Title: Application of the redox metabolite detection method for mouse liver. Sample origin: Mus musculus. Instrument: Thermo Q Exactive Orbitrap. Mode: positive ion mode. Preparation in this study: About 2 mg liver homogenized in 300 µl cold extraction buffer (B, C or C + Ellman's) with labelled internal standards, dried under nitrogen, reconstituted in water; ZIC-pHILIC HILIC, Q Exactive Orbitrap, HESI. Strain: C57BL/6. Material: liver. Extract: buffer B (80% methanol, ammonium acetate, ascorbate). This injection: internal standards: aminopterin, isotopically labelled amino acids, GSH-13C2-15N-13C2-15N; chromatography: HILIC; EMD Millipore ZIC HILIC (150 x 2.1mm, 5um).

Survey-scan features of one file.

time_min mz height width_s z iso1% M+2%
18.16 685.202 2.4e4 63 - - -
18.16 234.149 2.2e4 59 - - -
18.19 141.102 2.0e4 63 - - -
18.19 118.050 2.0e4 53 - - -
18.19 89.071 1.9e4 18 - - -
18.22 759.220 2.2e4 69 - - -
18.22 152.071 2.0e4 30 - - -
18.22 136.076 2.0e4 54 - - -
18.22 125.037 2.0e4 69 - - -
18.22 112.076 1.8e4 35 - - -
18.24 98.984 3.3e4 14 - - -
18.24 239.128 2.9e4 56 - - -
18.24 113.071 2.3e4 81 - - -
18.24 189.149 2.1e4 140 - - -
18.24 157.097 2.0e4 9 - - -
18.24 174.113 2.0e4 15 - - -
18.27 251.978 3.2e4 152 - - -
18.27 187.097 2.4e4 94 - - -
18.27 338.894 2.3e4 51 - - -
18.27 164.107 2.3e4 33 - - -
18.27 157.029 1.9e4 35 - - -
18.29 182.024 2.1e4 97 - - -
18.29 157.086 2.1e4 21 - - -
18.29 223.064 1.9e4 35 - - -
18.32 400.882 2.3e4 57 - - -
18.32 201.087 1.9e4 66 - - -
18.34 198.001 1.4e5 208 - - -
18.34 126.055 6.4e4 12 - - -
18.34 137.071 2.5e4 237 - - -
18.34 122.097 2.2e4 12 - - -
18.34 195.138 2.1e4 47 - - -
18.34 153.132 2.0e4 23 - - -
18.37 203.053 8.3e4 6 - - -
18.37 317.149 2.9e4 48 - - -
18.37 194.154 2.3e4 95 - - -
18.37 128.082 2.2e4 33 - - -
18.37 165.113 2.0e4 14 - - -
18.37 254.175 1.9e4 48 - - -
18.37 285.200 1.9e4 11 - - -
18.39 217.107 2.9e4 154 - - -
18.39 374.866 2.1e4 21 - - -
18.42 98.984 3.7e4 17 - - -
18.42 211.952 2.0e4 8 - - -
18.42 612.181 2.0e4 24 - - -
18.47 322.295 1.9e4 15 - - -
18.49 139.018 1.1e5 14 - - -
18.52 334.873 2.8e4 113 - - -
18.52 152.082 2.1e4 60 - - -
18.54 273.960 9.0e4 190 - - -
18.54 116.017 2.0e4 11 - - -
18.54 157.086 2.0e4 14 - - -
18.57 351.937 7.2e4 243 - - -
18.57 174.113 2.1e4 45 - - -
18.57 155.990 2.0e4 45 - - -
18.59 371.315 2.1e4 38 - - -
18.59 210.112 2.0e4 20 - - -
18.62 131.086 3.0e4 30 - - -
18.62 127.050 2.1e4 32 - - -
18.62 167.045 2.0e4 38 - - -
18.62 298.922 2.0e4 65 - - -
18.64 364.121 2.2e4 12 - - -
18.64 164.128 1.9e4 8 - - -
18.67 202.069 7.4e4 63 - - -
18.67 319.150 3.1e4 6 - - -
18.67 342.139 3.0e4 17 - - -
18.67 415.211 2.3e4 45 - - -
18.67 208.118 2.3e4 20 - - -
18.67 327.116 2.1e4 11 - - -
18.67 129.066 1.9e4 24 - - -
18.69 126.055 7.4e4 21 - - -
18.69 215.974 2.8e4 181 - - -
18.69 499.205 2.5e4 94 - - -
18.69 212.165 2.3e4 71 - - -
18.69 170.925 1.8e4 12 - - -
18.72 174.001 6.3e4 158 - - -
18.72 164.136 2.2e4 54 - - -
18.72 142.098 1.9e4 20 - - -
18.74 340.916 2.5e4 81 - - -
18.74 179.128 2.2e4 60 - - -
18.77 139.018 1.0e5 20 - - -
18.77 418.893 2.6e4 21 - - -
18.77 144.102 2.3e4 63 - - -
18.77 685.202 2.1e4 78 - - -
18.77 664.462 2.0e4 41 - - -
18.77 165.113 1.9e4 21 - - -
18.79 100.039 2.3e4 121 - - -
18.79 144.043 2.1e4 36 - - -
18.79 140.959 2.0e4 36 - - -
18.82 126.055 6.0e4 15 - - -
18.82 193.159 2.4e4 9 - - -
18.84 221.139 2.1e4 32 - - -
18.84 140.107 2.1e4 84 - - -
18.87 139.050 5.6e4 11 - - -
18.87 201.112 2.0e4 20 - - -
18.89 296.926 1.6e5 157 - - -
18.89 362.898 7.9e4 78 - - -
18.89 129.091 2.2e4 35 - - -
18.89 234.149 2.0e4 50 - - -
18.92 148.025 2.1e4 21 - - -
18.92 200.201 2.1e4 63 - - -
